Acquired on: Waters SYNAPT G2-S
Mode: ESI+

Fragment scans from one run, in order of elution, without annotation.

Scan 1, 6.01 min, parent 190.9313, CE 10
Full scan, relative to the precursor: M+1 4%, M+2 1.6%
177.1298 63
173.0956 61
168.1426 39
163.8975 100
136.0474 49
129.9660 37
80.9998 50
56.0369 37

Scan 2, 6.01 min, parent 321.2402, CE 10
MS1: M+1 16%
262.1999 28
244.0709 61
233.1503 87
229.1704 26
225.9414 26
213.1265 31
192.1440 52
191.1410 76
189.1246 59
188.0900 56
184.1051 100
149.0565 35
148.9099 30
105.0683 37
70.1019 35
61.9236 28
58.0880 30

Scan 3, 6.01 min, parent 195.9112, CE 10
181.8118 5
181.1812 5
175.9162 7
162.0414 4
119.9695 100
115.0592 5

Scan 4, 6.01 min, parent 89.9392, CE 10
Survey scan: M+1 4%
85.1170 85
84.7481 100
81.4531 91
76.2723 85
59.6372 85
58.1846 79
57.2251 79

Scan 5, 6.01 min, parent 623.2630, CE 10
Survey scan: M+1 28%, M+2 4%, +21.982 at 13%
623.2617 100
605.0247 8
590.3561 6
584.6537 6
580.1867 7
579.2805 8
549.2552 12
479.1787 7
472.4687 7
412.1222 12
407.2003 7
377.1365 6
376.1311 27
368.8982 11
330.0909 10
301.0811 10
288.0724 8
278.9114 7

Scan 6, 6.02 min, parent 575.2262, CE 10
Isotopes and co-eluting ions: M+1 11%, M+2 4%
570.2000 12
552.8024 11
530.5993 12
494.7330 14
485.7990 12
457.6739 13
452.8149 12
436.7534 17
355.9292 22
315.9796 12
281.9947 12
265.7893 11
224.8013 11
186.0198 13
143.0946 100
119.0857 27

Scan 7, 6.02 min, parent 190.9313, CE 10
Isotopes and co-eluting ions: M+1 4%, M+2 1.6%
177.8317 100
124.0431 88
112.1053 94
110.0104 100

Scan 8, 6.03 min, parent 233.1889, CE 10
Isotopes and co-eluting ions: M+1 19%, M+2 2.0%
233.1891 33
218.1585 8
217.1571 16
189.7915 6
151.9315 6
150.9180 21
133.9115 7
121.8535 100
96.9735 8
96.1193 6
90.0017 5

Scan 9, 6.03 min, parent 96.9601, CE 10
93.6436 94
87.7678 94
82.9172 88
76.7939 88
53.8426 94
53.8335 93
51.1856 100

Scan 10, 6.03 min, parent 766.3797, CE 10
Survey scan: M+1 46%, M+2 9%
766.3843 9
715.5394 4
625.5804 9
571.8815 5
569.2958 11
563.2355 4
551.2729 4
500.2204 6
444.2933 100
357.1347 5
321.2352 9
313.9349 4
251.1638 31
189.1265 5
145.1333 5
131.8829 6
107.0508 5
105.0170 5

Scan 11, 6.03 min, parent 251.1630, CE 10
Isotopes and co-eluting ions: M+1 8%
245.9055 7
191.1039 9
167.8882 8
133.8998 6
125.9166 6
125.1567 5
121.8930 100
108.0550 14
84.9575 7

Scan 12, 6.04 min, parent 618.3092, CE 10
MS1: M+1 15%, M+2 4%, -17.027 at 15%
513.1976 18
455.2639 17
336.2286 38
335.2211 22
321.8076 18
317.2078 18
317.1728 17
283.1499 29
265.1408 100
254.1374 18
247.1378 50
247.1316 35
199.1099 26
198.0831 24
173.0922 13
131.0647 25
121.0616 21
64.9840 13

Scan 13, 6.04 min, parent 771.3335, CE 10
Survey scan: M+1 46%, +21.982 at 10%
771.3438 100
771.3278 35
730.8135 18
711.9427 8
692.7578 51
690.9210 14
658.3210 17
646.8665 10
620.6934 8
565.2924 12
523.2673 8
278.9032 8
165.8075 7
131.9040 8
118.1221 8
109.0277 16
59.9784 8
59.0765 7

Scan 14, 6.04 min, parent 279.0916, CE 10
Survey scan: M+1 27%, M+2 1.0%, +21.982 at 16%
279.0935 91
269.2630 12
222.9848 15
219.0972 11
214.9185 16
201.0456 100
200.8560 17
197.9145 21
194.9274 35
192.1107 11
183.0340 25
133.0170 11
131.8442 12
119.8945 11
105.9496 11
64.0961 12

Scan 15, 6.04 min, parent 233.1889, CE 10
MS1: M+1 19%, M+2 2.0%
233.1898 100
218.9209 13
217.1558 28
177.9883 8
177.0944 8
167.9118 17
154.9680 10
143.0834 12
139.0745 11
125.9906 7
92.1264 7
90.9943 10
80.8919 7

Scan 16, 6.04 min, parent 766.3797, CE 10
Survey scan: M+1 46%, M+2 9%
766.3812 40
726.5737 75
653.5866 71
647.2758 40
633.9826 33
593.4054 85
569.2891 65
463.5488 44
444.2068 69
433.0399 31
400.2592 48
395.2066 46
321.2538 56
251.1621 100
224.1383 50
124.9808 33
76.9683 31
62.0094 31

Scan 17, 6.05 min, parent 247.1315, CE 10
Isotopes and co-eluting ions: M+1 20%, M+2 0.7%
247.1281 100
205.1569 70
189.8632 22
185.0937 23
184.8867 18
167.9165 18
155.0850 22
150.9163 33
149.9038 45
128.0617 62
61.0887 17
59.8879 19

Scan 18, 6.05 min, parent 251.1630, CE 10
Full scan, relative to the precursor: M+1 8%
246.0401 59
231.1709 37
167.9164 66
164.1225 37
140.8636 48
132.9023 85
121.0651 100
117.8665 37
93.0687 46
70.9331 34

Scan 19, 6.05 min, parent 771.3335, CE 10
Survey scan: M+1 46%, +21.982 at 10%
771.3359 100
732.3089 10
727.3614 7
614.5348 9
609.1281 5
559.4395 5
455.0821 11
422.8313 5
419.3152 5
407.3159 5
397.1772 5
377.7661 5
350.8274 5
318.0724 5
313.0746 5
300.7750 5
292.7151 5
128.0839 5

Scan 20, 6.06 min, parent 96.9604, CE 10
92.0307 4
91.9918 100
72.0603 4
70.0266 4

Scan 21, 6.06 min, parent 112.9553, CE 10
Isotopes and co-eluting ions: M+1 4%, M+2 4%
84.5711 70
82.2040 75
79.1171 75
72.7483 80
71.4553 95
66.2321 75
64.9102 100
64.1130 75

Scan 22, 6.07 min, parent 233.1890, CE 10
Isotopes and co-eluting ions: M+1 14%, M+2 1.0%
233.1900 100
217.1556 42
187.0698 31
182.9057 31
177.8982 90
175.1301 29
151.9187 54
132.9018 48

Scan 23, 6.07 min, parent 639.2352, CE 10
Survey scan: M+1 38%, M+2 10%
639.2338 100
632.0656 21
611.2144 22
568.6534 21
565.2239 40
563.2125 53
522.7227 21
478.1094 26
457.1504 32
456.7579 19
450.0563 21
449.2160 19
426.1052 21
363.1602 35
353.0086 19
327.7170 25
137.1380 19
108.9391 35

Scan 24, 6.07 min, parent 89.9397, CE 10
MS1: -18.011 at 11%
85.1293 100
75.8794 94

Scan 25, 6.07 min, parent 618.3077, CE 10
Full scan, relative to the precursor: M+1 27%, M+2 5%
568.3301 27
347.6744 45
290.9671 27
265.1472 100
253.1372 71
247.1589 25
154.1909 35
151.0415 33
120.8346 27
95.0474 25
65.9812 32

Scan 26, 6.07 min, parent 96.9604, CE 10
80.3398 94
75.7461 88
75.2126 88
73.7640 100
55.5206 94
51.7233 88

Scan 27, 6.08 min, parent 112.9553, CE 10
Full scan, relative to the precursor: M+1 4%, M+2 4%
96.7898 53
89.7075 24
77.6648 100
77.6399 24
70.5746 24

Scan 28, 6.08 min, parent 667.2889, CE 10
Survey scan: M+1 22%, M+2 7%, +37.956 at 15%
667.2888 100
661.9339 25
623.3086 26
593.6756 14
557.6442 22
484.2978 18
440.7785 20
418.1590 16
391.2154 17
382.8327 28
363.0976 17
356.1360 12
313.9568 15
298.8590 17
294.7991 19
267.0955 14
262.0224 17
155.8779 12

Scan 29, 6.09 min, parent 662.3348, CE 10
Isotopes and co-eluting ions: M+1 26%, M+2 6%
642.0919 4
550.2543 5
491.8244 3
444.7836 6
397.2570 8
358.4420 5
327.1753 3
309.1749 11
309.1673 6
292.1594 6
265.1428 4
247.1310 8
243.2866 3
235.1252 13
221.1188 4
173.0560 4
145.0658 11
94.1227 100

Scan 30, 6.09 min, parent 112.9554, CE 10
104.4514 3
86.3084 4
86.2698 100
85.6609 9
68.0565 3
64.3427 3
60.5997 7
57.7606 3
52.4549 3
52.2528 6

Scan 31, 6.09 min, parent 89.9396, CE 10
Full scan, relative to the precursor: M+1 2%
79.0199 88
77.1121 100
60.2854 88

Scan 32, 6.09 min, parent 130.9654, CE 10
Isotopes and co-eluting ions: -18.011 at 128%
122.3153 47
105.0438 100
102.2303 69
91.0268 59
81.3998 97
72.8434 44
66.0555 46
51.2758 47

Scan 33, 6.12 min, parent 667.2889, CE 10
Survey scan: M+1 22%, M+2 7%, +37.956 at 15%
667.2895 94
652.3998 67
623.2980 61
585.7596 42
524.0229 75
494.2169 39
453.7885 42
422.5104 42
362.1153 81
324.2462 53
322.0408 67
233.1428 100
139.1553 47
86.0203 39

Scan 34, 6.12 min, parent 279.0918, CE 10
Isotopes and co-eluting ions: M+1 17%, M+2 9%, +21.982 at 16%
279.0887 67
248.7729 23
202.0471 12
201.0429 100
195.9100 12
178.8980 14
171.0326 23

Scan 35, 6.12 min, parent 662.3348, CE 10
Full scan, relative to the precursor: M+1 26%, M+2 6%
620.1700 31
548.3796 27
539.6557 29
519.2355 27
499.0284 29
333.0993 39
230.1376 27
216.7727 33
159.0797 100
158.0808 27

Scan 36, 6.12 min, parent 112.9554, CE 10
102.9356 88
102.9200 82
97.7063 88
74.3791 100
53.6666 94

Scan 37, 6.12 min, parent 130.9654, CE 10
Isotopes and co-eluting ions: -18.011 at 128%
117.0566 81
89.9387 100
79.9298 61
75.8907 74

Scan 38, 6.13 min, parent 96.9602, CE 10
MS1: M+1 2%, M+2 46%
66.8593 100
64.4342 94
50.9280 100

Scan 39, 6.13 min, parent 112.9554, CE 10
106.5400 85
103.9492 80
94.5063 85
71.8175 100
60.7938 91
55.1429 85
52.0043 80

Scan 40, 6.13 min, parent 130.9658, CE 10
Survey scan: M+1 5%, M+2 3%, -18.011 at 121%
84.9818 100
80.0810 48
79.0393 74
52.9234 48

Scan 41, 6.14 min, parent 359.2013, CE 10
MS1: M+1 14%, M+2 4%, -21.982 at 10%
359.2019 29
316.3909 37
315.0348 33
289.2853 29
288.3218 73
285.2197 84
255.1659 41
243.0673 29
238.8533 61
227.9530 49
211.8427 71
197.8925 29
190.9130 31
118.9652 31
99.1115 27
83.0865 100

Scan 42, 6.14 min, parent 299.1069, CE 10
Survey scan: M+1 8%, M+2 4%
299.1090 100
176.7955 35
170.9963 57
166.9775 67
107.0539 33
93.0558 33

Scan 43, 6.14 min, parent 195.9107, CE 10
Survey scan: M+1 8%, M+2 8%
163.5332 5
154.7960 6
148.8885 5
139.0462 6
124.6269 100
119.2634 5
115.6242 6
103.4063 6
85.4022 6
68.8698 6
68.3535 5
62.6858 6
62.2028 6

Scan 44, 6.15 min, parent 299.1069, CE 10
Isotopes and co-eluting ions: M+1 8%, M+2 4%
256.1900 34
167.9702 45
133.9779 30
106.9368 47
95.9111 26
80.0510 100
77.9427 47
62.0217 37

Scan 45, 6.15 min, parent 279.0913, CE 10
279.0899 82
267.1184 24
239.0927 29
222.9388 29
219.8552 38
219.0495 24
202.0504 21
201.0465 100
183.0375 64
179.9185 40
149.9063 28
135.9173 24

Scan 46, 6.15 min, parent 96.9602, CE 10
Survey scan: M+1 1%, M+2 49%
85.2763 72
83.3357 68
79.2162 68
70.9184 100

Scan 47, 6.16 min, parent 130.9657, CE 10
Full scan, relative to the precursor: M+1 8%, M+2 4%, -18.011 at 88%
82.8993 100

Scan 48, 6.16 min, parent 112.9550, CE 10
50.0970 100

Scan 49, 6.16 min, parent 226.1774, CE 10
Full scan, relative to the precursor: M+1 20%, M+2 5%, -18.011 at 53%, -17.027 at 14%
197.1257 43
132.9037 100
99.9673 20
92.8844 42

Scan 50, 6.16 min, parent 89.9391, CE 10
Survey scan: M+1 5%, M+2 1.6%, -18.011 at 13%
87.0959 4
87.0576 100
62.5720 2
61.6505 2

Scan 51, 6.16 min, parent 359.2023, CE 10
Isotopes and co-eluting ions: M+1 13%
359.2074 13
334.0864 6
302.8172 16
286.9655 6
273.8734 5
252.1067 4
195.9126 7
178.1989 100
159.1143 14
139.0719 4
131.9262 5
118.0493 4
80.8932 5
73.9894 5
73.0623 5

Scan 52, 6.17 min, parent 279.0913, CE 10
279.0880 100
246.9184 22
201.0487 37
190.9762 32
175.1690 30
174.8193 21
173.0525 29
157.9009 19
149.8456 21
134.0689 39
119.0463 19
95.9703 21

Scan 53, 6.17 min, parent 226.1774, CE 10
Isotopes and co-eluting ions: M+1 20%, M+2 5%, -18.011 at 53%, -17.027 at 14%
226.1780 100
109.1005 97
109.0846 45
100.9892 57
81.0691 63
78.9574 39
53.0765 39

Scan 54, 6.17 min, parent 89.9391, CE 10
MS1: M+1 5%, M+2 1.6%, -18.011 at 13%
72.5390 2
71.3543 2
65.5470 2
63.5227 2
59.1987 5
59.1670 100

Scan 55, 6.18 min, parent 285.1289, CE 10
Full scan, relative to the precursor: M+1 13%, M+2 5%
285.1292 82
231.1117 47
228.9202 42
225.8527 56
210.8768 40
194.8648 31
182.8506 36
176.8595 100
157.8944 33
122.0479 44
97.0641 64
70.9902 31
68.0101 36

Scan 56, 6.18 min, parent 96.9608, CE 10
78.4888 100
77.9489 100
74.5507 93
73.1331 100
57.6400 93

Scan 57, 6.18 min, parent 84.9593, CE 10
75.6216 82
68.7046 100
63.8459 94
57.1350 82
56.6150 82

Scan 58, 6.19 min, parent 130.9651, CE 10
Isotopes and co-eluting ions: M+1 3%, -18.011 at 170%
116.9638 100
111.3399 82
104.8521 88
82.3917 82
70.7216 82
70.3068 82

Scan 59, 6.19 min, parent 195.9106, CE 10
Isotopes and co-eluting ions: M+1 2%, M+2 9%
193.9567 34
180.1775 38
141.9672 32
138.9589 100
93.1071 32

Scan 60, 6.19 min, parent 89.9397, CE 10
85.9929 100
75.6016 70
69.2447 75
52.1343 70
50.8655 77

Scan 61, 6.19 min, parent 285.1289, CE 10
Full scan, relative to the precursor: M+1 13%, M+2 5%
285.1280 100
273.9349 29
260.7746 31
260.7540 31
245.8824 35
244.8884 49
216.0435 68
200.8060 31
197.9367 41
176.1336 33
113.9064 37
113.0739 31

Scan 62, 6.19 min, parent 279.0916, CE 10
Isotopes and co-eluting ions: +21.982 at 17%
279.0951 35
279.0882 100
252.7242 23
202.0486 22
201.0511 25
201.0450 19
193.8208 18
185.9881 21
183.0362 45
172.8571 34
171.8648 18
134.0966 45
125.0136 31
124.0589 17
113.8699 45
110.8994 18
67.9430 17

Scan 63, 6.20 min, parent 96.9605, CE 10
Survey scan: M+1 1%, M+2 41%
77.1275 4
76.1498 5
76.1137 100
73.4378 4
73.1693 4
62.0182 4

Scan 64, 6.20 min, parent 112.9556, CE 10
111.3072 83
84.7904 78
75.0232 94
73.1303 100
63.9062 89
62.0800 83

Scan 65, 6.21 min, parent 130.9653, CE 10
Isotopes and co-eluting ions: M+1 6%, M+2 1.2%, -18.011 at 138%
101.5873 2
91.4863 4
91.4469 100
51.4754 2

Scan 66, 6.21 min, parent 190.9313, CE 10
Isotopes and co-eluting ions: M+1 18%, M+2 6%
186.0357 20
176.7847 55
162.1246 26
131.9116 19
91.0529 100
63.0231 22

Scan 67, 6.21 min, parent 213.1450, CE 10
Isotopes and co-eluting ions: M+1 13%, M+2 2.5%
182.0690 76
174.1897 44
156.9437 47
130.9636 100
111.0053 44
57.9448 41

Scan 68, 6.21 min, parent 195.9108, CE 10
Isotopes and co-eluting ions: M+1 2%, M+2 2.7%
152.9180 56
126.9536 92
119.1203 56
95.9058 56
73.0955 100

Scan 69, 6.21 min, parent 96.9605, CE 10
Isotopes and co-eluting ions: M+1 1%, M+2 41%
81.9018 100
70.2995 100
67.3707 100

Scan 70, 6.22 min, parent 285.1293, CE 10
285.1261 89
253.0544 19
251.7350 19
247.0105 24
245.0390 100
229.0567 54
189.0374 19
156.8563 24
139.8633 32
113.0752 19
59.0001 18

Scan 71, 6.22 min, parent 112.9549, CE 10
107.8581 100
76.0280 100
59.8992 99

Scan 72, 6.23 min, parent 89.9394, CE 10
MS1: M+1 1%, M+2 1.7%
78.6435 100
76.1118 82

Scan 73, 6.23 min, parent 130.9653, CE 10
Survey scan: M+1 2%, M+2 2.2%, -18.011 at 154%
124.9775 88
120.2575 88
106.1419 82
89.2134 82
79.2070 94
71.3372 100
64.2408 88
52.2455 88

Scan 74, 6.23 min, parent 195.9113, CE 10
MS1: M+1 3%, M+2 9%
191.9396 58
159.0485 38
117.9330 100
90.9465 62
